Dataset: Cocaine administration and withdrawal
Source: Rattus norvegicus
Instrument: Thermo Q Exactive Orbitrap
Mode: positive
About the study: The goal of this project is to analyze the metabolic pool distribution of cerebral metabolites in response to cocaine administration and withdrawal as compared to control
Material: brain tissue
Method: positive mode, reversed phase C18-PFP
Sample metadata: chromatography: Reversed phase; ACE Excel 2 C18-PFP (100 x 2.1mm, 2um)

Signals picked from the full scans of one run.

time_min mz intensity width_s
0.65 987.3 4.6e4 3
0.65 996.7 4.6e4 4
0.65 806.4 4.5e4 2
0.65 643.0 4.4e4 4
0.65 283.0 4.4e4 2
0.65 917.4 4.3e4 3
0.65 659.5 4.3e4 4
0.65 896.0 4.1e4 4
0.65 948.1 4.0e4 2
0.65 785.7 4.0e4 5
0.65 680.7 4.0e4 5
0.65 786.3 4.0e4 3
0.65 843.7 3.9e4 4
0.65 763.8 3.9e4 4
0.65 791.8 3.9e4 3
0.65 696.0 3.8e4 4
0.65 644.6 3.8e4 5
0.65 700.1 3.8e4 2
0.65 943.8 3.5e4 4
0.65 820.1 3.4e4 4
0.65 777.1 3.2e4 3
0.65 729.3 3.1e4 3
0.65 651.7 3.0e4 7
0.65 200.2 3.0e4 10
0.65 829.5 2.9e4 4
0.65 638.4 2.8e4 5
0.65 759.5 2.8e4 3
0.65 721.6 2.7e4 5
0.65 505.9 2.6e4 3
0.65 661.9 2.6e4 3
0.65 679.8 2.4e4 6
0.66 523.8 9.5e4 2
0.66 960.5 8.6e4 2
0.66 697.0 7.7e4 2
0.66 954.6 7.6e4 3
0.66 340.9 7.4e4 1
0.66 449.7 7.2e4 3
0.66 340.1 6.6e4 3
0.66 455.0 6.4e4 2
0.66 766.7 6.0e4 5
0.66 981.7 6.0e4 3
0.66 783.0 6.0e4 3
0.66 431.0 5.7e4 1
0.66 910.0 5.5e4 2
0.66 606.9 5.4e4 1
0.66 681.1 5.2e4 3
0.66 597.9 4.9e4 3
0.66 398.1 4.6e4 1
0.66 581.4 4.6e4 1
0.66 794.6 4.5e4 3
0.66 650.1 4.5e4 2
0.66 993.2 4.5e4 3
0.66 873.5 4.4e4 3
0.66 737.0 4.2e4 2
0.66 845.4 4.1e4 3
0.66 883.0 4.0e4 3
0.66 108.1 4.0e4 1
0.66 770.6 3.9e4 2
0.66 473.2 3.5e4 4
0.66 711.0 3.4e4 3
0.66 747.7 3.4e4 4
0.66 788.2 3.3e4 4
0.66 723.1 3.3e4 1
0.66 487.0 3.3e4 3
0.66 849.8 3.3e4 5
0.66 525.9 3.2e4 3
0.66 600.6 3.1e4 3
0.66 652.8 2.8e4 3
0.66 637.5 2.7e4 3
0.66 735.7 2.6e4 5
0.66 362.1 6.0e4 2
0.66 130.2 5.9e4 3
0.66 286.9 5.4e4 1
0.66 345.2 4.3e4 3
0.66 571.7 4.3e4 5
0.66 889.0 4.0e4 3
0.66 544.2 3.7e4 1
0.66 628.0 2.4e4 2
0.66 314.2 2.2e4 3
0.67 270.0 1.0e5 2
0.67 382.9 3.9e4 2
0.67 263.1 2.9e4 1
0.67 362.7 8.0e4 2
0.67 299.8 7.2e4 3
0.67 273.0 7.2e4 1
0.67 326.9 5.4e4 2
0.67 306.1 5.1e4 2
0.67 312.9 4.0e4 3
0.67 318.8 3.4e4 1
0.67 292.1 2.5e4 2
0.68 333.8 8.5e4 3
0.68 291.2 6.2e4 2
0.68 333.2 4.9e4 3
0.69 332.1 9.6e4 3
0.69 349.2 9.3e4 2
0.69 180.3 8.2e4 6
0.69 174.2 8.2e4 2
0.69 252.2 7.9e4 4
0.69 356.0 5.9e4 3
0.69 243.5 2.3e4 3
0.69 374.9 1.1e5 2
0.69 374.1 6.5e4 2
0.69 378.1 6.1e4 3
0.69 220.0 4.9e4 3
0.69 343.9 4.4e4 4
0.69 212.9 4.3e4 6
0.69 383.3 2.7e4 3
0.69 345.9 2.7e4 2
0.69 313.8 2.2e4 2
0.70 465.1 8.2e4 2
0.70 360.9 4.7e4 2
0.70 348.1 3.4e4 2
0.70 245.9 3.0e4 3
0.71 187.2 6.6e4 4
0.71 179.1 6.6e4 3
0.71 376.6 6.5e4 2
0.71 472.0 6.1e4 2
0.71 268.2 5.7e4 2
0.71 481.8 5.3e4 5
0.71 458.7 4.4e4 2
0.71 386.7 3.9e4 1
0.71 359.0 3.9e4 3
0.71 284.2 3.6e4 2
0.71 352.8 3.5e4 3
0.71 212.4 2.3e4 6
0.71 872.1 2.2e4 1
0.71 261.0 8.3e4 4
0.71 384.0 8.1e4 3
0.71 159.1 8.1e4 3
0.71 529.8 7.5e4 2
0.71 214.0 5.7e4 5
0.71 432.8 5.2e4 3
0.71 282.0 5.1e4 3
0.71 620.6 2.7e4 2
0.71 489.9 2.7e4 3
0.71 511.7 2.2e4 3
0.72 880.3 6.9e4 3
0.72 774.5 5.6e4 2
0.72 522.7 5.5e4 3
0.72 262.1 3.4e4 2
0.72 266.2 3.0e4 7
0.72 507.7 2.9e4 2
0.72 194.2 2.8e4 2
0.72 627.9 2.7e4 2
0.72 422.9 2.6e4 2
0.72 403.0 2.6e4 2
0.72 601.4 2.5e4 3
0.73 173.1 1.0e5 5
0.73 880.7 9.6e4 3
0.73 175.2 9.0e4 2
0.73 701.8 7.2e4 3
0.73 455.0 6.8e4 2
0.73 774.7 5.1e4 3
0.73 879.7 3.5e4 3
0.73 676.6 3.4e4 2
0.73 697.8 3.0e4 3
0.73 636.9 2.5e4 2
0.73 196.0 7.4e4 2
0.73 445.9 7.0e4 2
0.73 796.9 5.4e4 2
0.73 514.9 5.0e4 2
0.73 457.5 4.9e4 3
0.73 666.8 4.0e4 3
0.73 538.1 3.7e4 3
0.73 787.6 3.6e4 2
0.73 434.8 3.1e4 2
0.73 432.1 2.4e4 3
0.73 264.9 2.3e4 2
0.74 176.1 7.0e4 2
0.74 342.3 5.8e4 4
0.74 702.1 4.0e4 3
0.74 759.5 3.5e4 4
0.74 563.6 3.4e4 3
0.74 282.9 3.3e4 3
0.74 643.7 2.4e4 4
0.75 239.1 7.4e4 2
0.75 393.7 3.4e4 3
0.75 303.0 3.2e4 5
0.75 382.8 4.6e4 2
0.75 540.3 3.2e4 2
0.75 563.1 2.7e4 3
0.75 319.5 2.6e4 2
0.75 678.6 2.2e4 2
0.76 126.0 7.0e4 6
0.76 661.7 5.5e4 4
0.76 944.7 3.6e4 3
0.76 283.8 2.8e4 4
0.76 846.7 2.4e4 3
0.76 620.1 2.2e4 2
0.77 238.1 6.9e4 8
0.77 276.2 3.0e4 4
0.77 218.1 2.8e4 4
0.77 417.1 2.7e4 4
0.77 207.1 2.2e4 4
0.77 190.1 9.2e4 2
0.77 161.2 6.0e4 3
0.77 237.3 2.6e4 2
0.77 220.1 2.4e4 5
0.77 823.8 2.1e4 2
0.78 109.4 4.3e4 3
0.79 266.1 7.6e4 2
0.79 235.2 5.7e4 2
0.79 247.1 5.5e4 4
0.79 137.2 3.6e4 11
0.79 318.7 2.9e4 4
0.80 555.1 3.1e4 3
0.80 369.8 2.9e4 3
0.80 596.8 2.4e4 3
0.80 371.0 2.3e4 11
0.80 525.7 1.0e5 2
0.80 606.7 9.1e4 2
0.80 508.2 5.8e4 3
0.80 555.6 4.6e4 4
0.80 774.8 3.7e4 2
0.80 352.3 2.7e4 2
0.81 775.6 8.6e4 2
0.81 856.5 6.0e4 2
0.81 805.8 3.0e4 4
0.81 428.7 2.8e4 3
0.81 428.0 2.6e4 2
0.81 757.7 2.5e4 3
0.81 525.0 2.1e4 3
0.82 486.1 8.8e4 3
0.82 990.7 4.6e4 2
0.82 775.9 4.1e4 3
0.83 203.1 7.9e4 2
0.83 325.0 7.3e4 2
0.83 311.2 2.9e4 2
0.83 784.3 2.2e4 3
0.84 168.2 1.0e5 6
0.84 384.0 1.0e5 2
0.84 343.1 3.7e4 5
0.84 577.3 3.3e4 2
0.84 400.9 2.3e4 3
0.84 360.2 5.4e4 3
0.84 306.2 3.7e4 2
0.84 269.1 2.4e4 2
0.85 123.2 7.0e4 3
0.85 204.1 5.8e4 3
0.85 189.1 4.4e4 2
0.86 212.2 5.4e4 3
0.86 103.2 5.8e4 43
0.86 224.1 3.4e4 16
0.86 89.3 2.3e4 19
0.87 196.1 4.0e4 3
0.87 391.1 2.4e4 2
0.88 320.2 2.3e4 3
0.88 130.2 6.1e4 3
0.88 351.2 4.6e4 3
0.89 135.1 8.4e4 4
0.90 764.7 8.8e4 3
0.90 648.7 6.9e4 2
0.90 720.1 2.6e4 2
0.91 267.1 9.1e4 2
0.91 172.1 2.4e4 17
0.91 258.2 2.1e4 5
0.91 143.2 5.6e4 6
0.91 337.1 2.5e4 2
0.92 249.1 7.7e4 3
0.93 212.1 5.2e4 2
0.93 214.1 2.7e4 3
0.93 416.8 1.0e5 3
0.93 248.1 4.2e4 12
0.93 391.1 2.9e4 2
0.94 180.2 6.7e4 10
0.94 320.3 5.0e4 2
0.94 194.2 2.9e4 9
0.94 239.1 2.6e4 3
0.95 256.1 5.9e4 2
0.95 141.2 5.7e4 2
0.95 348.2 5.2e4 2
0.95 277.2 4.6e4 2
0.96 207.1 6.2e4 2
0.96 764.8 4.5e4 2
0.96 648.8 4.0e4 6
0.96 720.0 3.0e4 2
0.96 208.1 2.2e4 3
0.96 456.1 2.1e4 2
0.96 247.3 2.5e4 2
0.97 285.2 3.2e4 3
0.97 231.1 3.1e4 6
0.97 287.0 2.4e4 4
0.97 87.3 2.4e4 26
0.98 234.2 9.0e4 3
0.98 209.2 7.1e4 3
0.98 177.2 3.4e4 6
0.98 305.0 2.9e4 2
0.98 232.1 2.1e4 4
0.98 360.6 8.3e4 2
0.98 178.0 6.6e4 3
0.99 286.0 6.0e4 3
0.99 319.1 2.6e4 3
0.99 388.9 2.4e4 1
1.00 233.2 3.0e4 4
1.00 265.1 4.2e4 2
1.00 238.1 2.7e4 3
1.00 262.1 2.3e4 8
1.01 157.1 7.0e4 2
1.01 946.1 4.4e4 2
1.01 173.1 2.1e4 5
1.02 219.1 9.6e4 2
1.02 901.4 2.3e4 2
1.03 926.8 4.0e4 4
1.03 882.0 3.9e4 5
1.03 838.1 2.5e4 3
1.03 217.2 1.0e5 2
1.04 104.2 9.5e4 2
1.04 148.2 7.5e4 3
1.04 162.3 3.7e4 8
1.04 926.2 2.3e4 2
1.05 245.1 1.0e5 2
1.06 810.8 5.1e4 3
1.06 227.5 4.0e4 2
1.06 641.7 3.7e4 3
1.06 883.1 2.3e4 4
1.06 454.2 2.2e4 2
1.07 845.3 7.0e4 4
1.07 435.3 2.2e4 2
1.07 182.0 4.6e4 8
1.09 252.2 9.0e4 2
1.09 203.2 8.7e4 2
1.09 332.1 6.7e4 2
1.09 324.2 6.5e4 3
1.09 246.2 5.8e4 2
1.09 192.2 4.1e4 2
1.09 164.1 3.5e4 6
1.09 229.9 3.2e4 2
1.09 667.0 2.4e4 4
1.09 501.2 2.2e4 2
1.09 282.8 2.1e4 2
1.11 260.7 5.5e4 2
1.11 371.0 4.1e4 2
1.11 160.2 2.9e4 5
1.11 851.3 2.8e4 2
1.11 331.0 2.3e4 3
1.11 922.4 2.3e4 5
1.11 292.2 2.2e4 3
1.11 417.2 2.1e4 1
1.11 352.9 7.7e4 2
1.11 996.3 5.9e4 2
1.11 838.4 4.5e4 3
1.11 353.9 3.1e4 2
1.11 369.7 2.4e4 2
1.11 941.5 2.3e4 3
1.12 840.3 8.3e4 2
1.12 841.2 7.2e4 2
1.12 839.5 5.1e4 2
1.12 849.1 4.6e4 2
1.12 916.7 3.9e4 2
1.12 933.2 3.5e4 2
1.12 274.6 2.3e4 3
1.12 923.9 2.2e4 3
1.12 136.2 5.8e4 2
1.12 320.8 5.5e4 2
1.12 503.4 4.4e4 3
1.12 981.1 4.1e4 2
1.12 908.4 3.4e4 1
1.12 904.9 2.3e4 2
1.13 304.0 8.5e4 3
1.13 107.2 7.8e4 2
1.13 327.9 6.6e4 2
1.13 487.9 5.6e4 2
1.13 212.9 5.3e4 2
1.13 983.9 3.8e4 2
1.13 352.0 3.1e4 2
1.13 931.7 2.9e4 3
1.13 822.7 2.9e4 3
1.13 244.5 2.9e4 2
1.13 837.4 2.6e4 3
1.13 954.7 2.3e4 1
1.14 394.9 9.3e4 2
1.14 301.9 3.9e4 2
1.14 373.0 3.1e4 3
1.14 327.3 2.8e4 3
1.14 946.9 2.6e4 2
1.14 365.7 9.1e4 3
1.14 861.7 2.5e4 3
1.15 261.2 7.6e4 2
1.15 990.2 6.7e4 4
1.15 289.0 6.5e4 2
1.15 345.7 5.8e4 2
1.15 858.2 2.7e4 2
1.16 215.2 5.7e4 2
1.16 333.9 5.2e4 2
1.16 250.1 5.2e4 2
1.16 227.4 4.6e4 6
1.16 576.8 3.3e4 2
1.16 344.2 3.2e4 2
1.16 454.1 2.4e4 6
1.16 316.9 2.3e4 3
1.16 273.0 7.0e4 2
1.16 224.1 6.9e4 7
1.16 113.2 6.2e4 2
1.16 360.1 5.8e4 2
1.16 247.2 3.8e4 1
1.16 228.3 2.9e4 3
1.16 216.1 2.4e4 6
1.16 275.1 2.3e4 2
1.16 121.2 2.3e4 19
1.16 300.1 2.2e4 3
